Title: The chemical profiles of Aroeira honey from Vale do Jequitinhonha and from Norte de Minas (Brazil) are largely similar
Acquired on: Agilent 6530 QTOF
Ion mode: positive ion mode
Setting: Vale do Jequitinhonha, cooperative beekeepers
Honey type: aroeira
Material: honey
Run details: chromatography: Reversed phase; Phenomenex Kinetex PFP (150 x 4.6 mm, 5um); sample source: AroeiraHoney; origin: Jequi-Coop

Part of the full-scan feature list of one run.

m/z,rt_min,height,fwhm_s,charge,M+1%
105.033,6.88,1.0e3,7,-,-
221.092,6.89,2.2e3,12,-,-
205.096,6.89,1.5e3,5,-,-
234.114,6.89,1.3e3,8,-,-
157.076,6.89,1.2e3,4,-,-
188.071,6.89,1.1e3,7,-,-
266.140,6.90,3.0e3,5,-,-
129.103,6.90,1.6e3,3,-,-
141.005,6.90,1.2e3,6,-,-
255.267,6.90,1.1e3,11,-,-
339.155,6.90,1.0e3,5,-,-
217.105,6.90,4.1e3,28,-,-
284.151,6.90,1.9e3,5,-,-
267.144,6.90,1.1e3,5,-,-
299.127,6.90,1.1e3,4,-,-
311.075,6.91,3.5e3,6,1,19
136.075,6.91,3.2e3,4,-,-
192.067,6.91,1.6e3,3,-,-
148.040,6.91,1.1e3,5,-,-
154.974,6.91,1.0e3,18,-,-
194.119,6.92,2.4e3,5,-,-
120.046,6.92,1.1e3,12,-,-
174.056,6.92,1.0e3,4,-,-
160.076,6.93,4.0e3,3,-,-
331.100,6.93,1.3e3,4,-,-
231.084,6.93,1.2e3,16,-,-
193.929,6.93,1.1e3,6,-,-
279.158,6.94,1.3e3,10,-,-
111.044,6.95,1.4e3,14,-,-
114.065,6.95,1.1e3,5,-,-
204.061,6.95,1.0e3,8,-,-
146.060,6.96,2.1e3,9,-,-
401.193,6.96,1.8e3,9,1,32
149.058,6.96,1.5e3,6,-,-
135.043,6.96,1.5e3,4,-,-
131.930,6.97,4.2e3,151,-,-
349.179,6.97,1.0e3,3,-,-
141.960,6.98,1.5e3,10,-,-
134.893,6.98,1.5e3,28,-,-
303.146,6.98,1.1e3,8,-,-
121.100,7.00,1.1e3,2,-,-
137.962,7.01,1.3e3,3,-,-
150.113,7.01,9.9e2,4,-,-
161.061,7.02,1.6e3,6,-,-
138.964,7.02,1.5e3,9,-,-
112.076,7.02,1.5e3,5,-,-
167.033,7.02,1.4e3,11,-,-
419.316,7.02,9.8e2,17,-,-
227.127,7.03,1.7e3,3,-,-
158.080,7.03,1.7e3,8,-,-
180.065,7.03,1.2e3,5,-,-
190.088,7.04,1.3e3,10,-,-
393.298,7.05,2.2e3,40,-,-
196.095,7.06,1.4e3,5,-,-
166.959,7.06,1.1e3,27,-,-
139.039,7.06,1.2e3,17,-,-
140.958,7.07,1.5e3,15,-,-
243.941,7.07,1.2e3,20,-,-
126.949,7.07,1.2e3,24,-,-
175.919,7.07,1.1e3,16,-,-
260.095,7.08,2.2e3,3,-,-
365.105,7.10,1.2e3,5,-,-
325.271,7.10,1.1e3,5,-,-
207.032,7.10,1.0e3,6,-,-
141.005,7.10,9.9e2,5,-,-
244.942,7.11,2.0e3,42,-,-
136.077,7.11,1.2e3,6,-,-
158.998,7.11,1.0e3,7,-,-
231.083,7.11,9.8e2,19,-,-
289.156,7.11,2.1e3,4,-,-
311.135,7.11,1.5e3,8,-,-
243.122,7.12,1.8e3,4,-,-
512.373,7.12,1.3e3,5,-,-
185.114,7.12,1.1e3,7,-,-
501.158,7.13,2.2e3,5,1,35
365.112,7.13,1.0e3,4,-,-
103.055,7.14,2.9e3,5,-,-
309.096,7.14,1.7e3,7,-,-
151.087,7.14,1.5e3,3,-,-
107.050,7.15,2.0e3,7,-,-
170.996,7.15,1.4e3,14,-,-
441.803,7.15,1.4e3,24,1,45
123.100,7.15,1.4e3,9,-,-
331.129,7.16,3.5e3,4,1,32
349.140,7.16,2.8e3,4,-,-
107.075,7.16,1.4e3,5,-,-
276.124,7.17,1.9e3,4,-,-
484.255,7.17,3.1e3,5,1,28
331.131,7.17,3.0e3,5,-,-
121.030,7.17,2.8e3,17,-,-
265.024,7.17,2.0e3,45,-,-
382.148,7.17,1.5e3,12,-,-
303.142,7.17,1.2e3,5,-,-
139.039,7.18,1.3e3,6,-,-
339.108,7.19,1.3e3,8,-,-
126.969,7.19,1.2e3,12,-,-
159.067,7.20,1.2e3,4,-,-
135.045,7.20,1.1e3,17,-,-
267.143,7.21,3.5e3,16,-,-
392.288,7.21,1.1e3,9,-,-
273.097,7.21,9.9e2,7,-,-
389.178,7.22,1.6e3,5,-,-
285.154,7.22,1.5e3,7,-,-
419.316,7.22,1.0e3,5,-,-
122.054,7.22,1.0e3,7,-,-
138.965,7.22,1.7e3,62,-,-
109.943,7.22,1.6e3,3,-,-
166.959,7.22,1.1e3,24,-,-
109.101,7.23,1.1e3,10,-,-
108.081,7.23,1.1e3,4,-,-
245.076,7.23,1.0e3,10,-,-
279.159,7.24,1.6e3,15,-,-
169.122,7.24,1.1e3,5,-,-
185.110,7.24,1.0e3,4,-,-
441.803,7.25,1.3e3,23,-,-
303.146,7.25,1.3e3,3,-,-
127.073,7.25,1.2e3,27,-,-
397.326,7.25,1.1e3,4,-,-
126.966,7.25,9.8e2,7,-,-
309.059,7.26,3.8e3,4,-,-
123.116,7.26,2.0e3,9,-,-
125.025,7.26,1.1e3,5,-,-
445.796,7.26,1.1e3,18,-,-
154.975,7.27,1.3e3,10,-,-
179.071,7.27,1.1e3,8,-,-
216.978,7.27,1.1e3,14,-,-
245.081,7.27,1.0e3,8,-,-
144.101,7.28,1.6e3,2,-,-
353.304,7.28,1.4e3,9,-,-
166.088,7.28,1.1e3,8,-,-
174.992,7.28,1.0e3,10,-,-
180.088,7.28,1.8e3,3,-,-
114.951,7.28,1.1e3,10,-,-
193.930,7.28,1.1e3,6,-,-
359.128,7.28,1.0e3,4,-,-
194.118,7.29,2.8e3,6,1,23
943.990,7.29,1.2e3,9,-,-
247.110,7.29,1.2e3,2,-,-
311.138,7.29,1.1e3,5,-,-
428.185,7.29,1.0e3,3,-,-
414.271,7.30,2.1e3,50,-,-
191.118,7.31,1.1e3,3,-,-
395.181,7.31,9.8e2,3,-,-
160.076,7.32,1.8e3,5,-,-
285.158,7.32,1.5e3,4,-,-
167.034,7.32,1.4e3,7,-,-
167.050,7.33,3.5e3,5,-,-
109.046,7.33,2.3e3,5,-,-
222.024,7.33,1.8e3,4,-,-
137.061,7.33,1.6e3,5,-,-
103.055,7.33,1.6e3,7,-,-
124.076,7.33,3.2e3,3,-,-
109.044,7.33,2.8e3,6,-,-
123.060,7.33,2.3e3,4,-,-
365.103,7.33,1.2e3,5,-,-
142.087,7.33,1.2e3,4,-,-
350.125,7.33,1.2e3,4,-,-
389.180,7.33,1.2e3,6,-,-
393.225,7.33,1.1e3,7,-,-
101.039,7.34,3.1e3,5,-,-
117.058,7.34,2.4e3,5,-,-
111.061,7.34,2.1e3,4,-,-
292.119,7.34,1.0e3,13,-,-
258.172,7.36,1.6e3,11,-,-
152.903,7.36,1.5e3,28,-,-
185.111,7.36,1.2e3,11,-,-
154.978,7.37,1.1e3,6,-,-
222.114,7.37,1.1e3,3,-,-
301.196,7.37,1.1e3,5,-,-
144.982,7.37,1.0e3,16,-,-
128.144,7.38,3.2e3,23,1,18
247.107,7.38,1.5e3,4,-,-
174.992,7.38,1.0e3,19,-,-
128.951,7.38,3.4e3,43,-,-
109.944,7.38,1.2e3,3,-,-
303.146,7.38,1.2e3,15,-,-
130.066,7.39,3.8e3,13,-,-
509.177,7.39,1.2e3,3,-,-
316.129,7.39,1.2e3,4,-,-
123.099,7.39,1.2e3,18,-,-
126.951,7.39,1.1e3,4,-,-
121.029,7.40,4.1e3,7,-,-
334.140,7.40,1.7e3,4,-,-
273.185,7.40,1.5e3,5,-,-
122.968,7.40,1.5e3,13,-,-
109.102,7.40,1.2e3,4,-,-
150.112,7.40,1.2e3,7,-,-
273.220,7.40,1.1e3,5,-,-
145.076,7.41,2.0e3,4,-,-
105.034,7.41,1.2e3,4,-,-
149.061,7.42,2.5e3,4,-,-
305.113,7.42,1.7e3,4,-,-
120.954,7.42,1.5e3,23,-,-
116.929,7.42,1.3e3,10,-,-
429.238,7.43,1.0e3,15,-,-
151.075,7.44,1.0e3,7,-,-
133.065,7.44,1.4e3,10,-,-
154.051,7.45,3.4e3,4,-,-
158.060,7.45,3.0e3,7,-,-
258.170,7.45,2.5e3,6,-,-
222.115,7.45,1.3e3,5,-,-
145.122,7.45,9.9e2,6,-,-
159.067,7.46,1.5e3,4,-,-
216.103,7.47,3.9e3,4,-,-
264.124,7.47,1.3e3,7,-,-
319.163,7.47,9.8e2,3,-,-
310.094,7.48,1.3e3,4,-,-
288.123,7.48,1.0e3,3,-,-
311.074,7.49,2.5e3,3,-,-
123.117,7.49,1.4e3,15,-,-
113.945,7.49,1.0e3,6,-,-
310.127,7.49,2.0e3,9,-,-
170.998,7.49,1.3e3,10,-,-
322.130,7.49,1.2e3,5,-,-
134.893,7.50,1.6e3,8,-,-
134.942,7.50,1.0e3,6,-,-
154.976,7.50,1.0e3,18,-,-
146.060,7.51,2.1e3,6,-,-
126.965,7.51,1.4e3,8,-,-
579.293,7.51,1.1e3,4,-,-
419.318,7.51,9.8e2,20,-,-
393.298,7.52,2.7e3,46,-,-
308.110,7.52,1.0e3,6,-,-
337.091,7.52,1.0e3,8,-,-
140.955,7.52,1.0e3,4,-,-
329.173,7.53,2.6e3,26,-,-
279.158,7.53,1.8e3,5,-,-
190.087,7.53,1.6e3,32,-,-
185.111,7.53,1.5e3,13,-,-
360.109,7.53,1.3e3,3,-,-
325.272,7.53,1.1e3,19,-,-
313.174,7.53,1.0e3,4,-,-
297.240,7.54,3.4e3,10,1,28
108.081,7.54,1.1e3,5,-,-
317.116,7.54,9.8e2,6,-,-
328.137,7.54,9.8e2,11,-,-
313.130,7.55,1.8e3,6,-,-
279.122,7.55,1.1e3,3,-,-
373.184,7.55,4.0e3,4,-,-
322.201,7.55,2.9e3,5,1,30
127.039,7.55,2.8e3,26,-,-
313.125,7.55,2.1e3,8,-,-
238.143,7.55,1.2e3,5,-,-
165.055,7.56,2.1e3,4,-,-
236.133,7.56,1.8e3,4,-,-
374.182,7.56,1.7e3,5,-,-
167.035,7.56,1.4e3,13,-,-
137.964,7.56,1.3e3,35,-,-
144.082,7.56,1.0e3,7,-,-
367.101,7.57,4.3e3,5,1,22
381.144,7.57,3.5e3,77,1,36
149.061,7.57,1.8e3,5,-,-
273.185,7.57,1.4e3,18,-,-
501.158,7.57,1.3e3,6,-,-
392.289,7.57,1.3e3,9,-,-
309.098,7.58,4.0e3,5,-,-
391.209,7.58,1.2e3,7,-,-
327.105,7.58,1.1e3,4,-,-
502.194,7.59,1.5e3,7,-,-
365.137,7.59,1.3e3,5,-,-
520.203,7.60,4.3e3,7,1,34
414.270,7.60,2.0e3,59,1,28
943.991,7.60,1.5e3,10,-,-
325.277,7.60,1.0e3,5,-,-
365.107,7.60,1.4e3,24,-,-
140.958,7.60,1.3e3,40,-,-
441.298,7.60,1.2e3,28,-,-
302.197,7.61,1.0e3,5,-,-
162.110,7.61,1.0e3,5,-,-
216.979,7.62,1.2e3,45,-,-
111.044,7.63,1.5e3,33,-,-
441.803,7.63,1.3e3,16,-,-
127.073,7.63,1.3e3,31,-,-
207.030,7.63,1.1e3,4,-,-
126.949,7.64,1.6e3,10,-,-
298.097,7.64,1.5e3,4,-,-
298.167,7.64,1.1e3,5,-,-
202.086,7.65,1.3e3,7,-,-
291.135,7.65,3.8e3,4,1,22
323.074,7.65,1.7e3,6,-,-
310.092,7.66,1.2e3,6,-,-
280.159,7.66,9.8e2,7,-,-
334.127,7.67,1.8e3,7,-,-
470.225,7.67,1.4e3,6,-,-
109.945,7.68,1.1e3,3,-,-
149.058,7.69,2.6e3,7,-,-
310.130,7.69,1.3e3,6,-,-
126.970,7.69,1.2e3,15,-,-
294.135,7.70,3.0e3,11,-,-
315.158,7.70,2.1e3,7,-,-
351.079,7.70,1.3e3,10,-,-
190.086,7.70,1.2e3,3,-,-
148.077,7.70,1.2e3,4,-,-
165.104,7.71,3.5e3,4,-,-
322.130,7.71,3.4e3,10,-,-
196.097,7.71,1.5e3,12,-,-
195.112,7.71,1.4e3,6,-,-
320.114,7.71,1.3e3,4,-,-
122.057,7.71,1.1e3,9,-,-
389.177,7.71,1.0e3,5,-,-
105.071,7.71,3.6e3,5,-,-
341.267,7.71,1.1e3,16,-,-
368.100,7.71,1.0e3,3,-,-
312.145,7.72,1.9e3,13,-,-
195.117,7.72,1.6e3,4,-,-
264.122,7.72,1.4e3,6,-,-
194.118,7.72,1.2e3,30,-,-
239.148,7.73,1.8e3,5,-,-
275.106,7.73,1.5e3,5,-,-
367.101,7.74,4.2e3,10,-,-
277.098,7.74,1.3e3,5,-,-
266.140,7.75,1.4e3,5,-,-
165.055,7.75,9.9e2,10,-,-
353.304,7.76,1.5e3,29,1,35
146.062,7.76,1.5e3,7,-,-
162.091,7.76,1.2e3,8,-,-
529.154,7.76,4.3e3,4,1,34
310.098,7.76,1.4e3,4,-,-
361.110,7.76,1.1e3,7,-,-
309.098,7.77,2.7e3,7,-,-
230.139,7.77,1.9e3,12,-,-
149.062,7.78,1.4e3,3,-,-
320.186,7.78,1.4e3,4,-,-
216.122,7.78,9.8e2,7,-,-
360.106,7.80,3.1e3,5,-,-
309.174,7.80,2.1e3,10,-,-
247.108,7.81,3.0e3,4,-,-
272.150,7.81,2.7e3,10,-,-
201.102,7.81,1.2e3,6,-,-
153.139,7.82,2.9e3,39,-,-
170.996,7.82,1.3e3,17,-,-
217.107,7.82,1.3e3,11,-,-
264.124,7.83,1.6e3,5,-,-
225.111,7.84,1.0e3,5,-,-
112.956,7.85,1.8e3,32,-,-
279.161,7.85,1.8e3,5,-,-
130.066,7.86,3.8e3,5,-,-
257.092,7.86,1.1e3,3,-,-
334.109,7.86,1.0e3,3,-,-
157.077,7.87,3.7e3,4,-,-
108.080,7.87,1.2e3,16,-,-
175.085,7.87,1.1e3,6,-,-
129.054,7.87,1.0e3,5,-,-
231.121,7.87,2.6e3,17,-,-
143.034,7.87,1.5e3,17,-,-
116.071,7.87,1.0e3,16,-,-
131.068,7.87,1.0e3,3,-,-
137.966,7.88,1.3e3,3,-,-
275.110,7.89,2.4e3,12,-,-
317.112,7.89,1.0e3,3,-,-
152.981,7.90,1.4e3,12,-,-
441.301,7.92,1.0e3,6,-,-
100.933,7.92,2.0e3,68,-,-
309.098,7.92,1.4e3,4,-,-
279.158,7.93,1.6e3,17,-,-
289.091,7.93,1.5e3,4,-,-
441.798,7.93,1.2e3,4,-,-
140.958,7.94,1.2e3,13,-,-
225.109,7.94,1.1e3,14,-,-
319.130,7.95,2.7e3,19,-,-
387.164,7.95,2.3e3,4,-,-
218.080,7.95,1.7e3,6,-,-
176.070,7.95,1.4e3,3,-,-
371.169,7.95,1.1e3,5,-,-
162.112,7.95,1.1e3,22,-,-
108.058,7.96,3.6e3,4,-,-
149.058,7.96,2.2e3,7,-,-
123.044,7.96,1.8e3,5,-,-
118.042,7.97,4.0e3,4,-,-
103.055,7.97,3.9e3,4,-,-
501.160,7.97,3.7e3,4,1,30
240.062,7.97,3.1e3,5,-,-
107.049,7.97,3.1e3,4,-,-
234.044,7.97,2.7e3,3,-,-
367.151,7.97,2.7e3,8,-,-
120.057,7.97,2.2e3,4,-,-
365.106,7.97,2.1e3,8,-,-
236.129,7.97,1.7e3,4,-,-
123.101,7.97,1.3e3,15,-,-
117.058,7.97,1.1e3,5,-,-
227.124,7.97,1.1e3,5,-,-
360.107,7.98,2.9e3,5,-,-
167.034,7.98,1.3e3,24,-,-
275.114,7.98,1.1e3,6,-,-
305.153,7.98,1.0e3,6,-,-
485.125,7.98,1.0e3,4,-,-
323.161,7.99,1.9e3,6,-,-
109.101,7.99,1.4e3,7,-,-
337.141,8.00,3.6e3,17,1,26
310.129,8.00,2.1e3,6,-,-
254.094,8.01,2.6e3,3,-,-
129.103,8.02,1.3e3,15,-,-
105.035,8.02,1.3e3,5,-,-
391.206,8.03,1.9e3,8,-,-
137.965,8.03,1.5e3,5,-,-
170.997,8.03,1.5e3,31,-,-
296.147,8.03,1.4e3,3,-,-
165.055,8.03,1.4e3,5,-,-
272.092,8.03,4.0e3,5,-,-
154.087,8.03,2.2e3,5,-,-
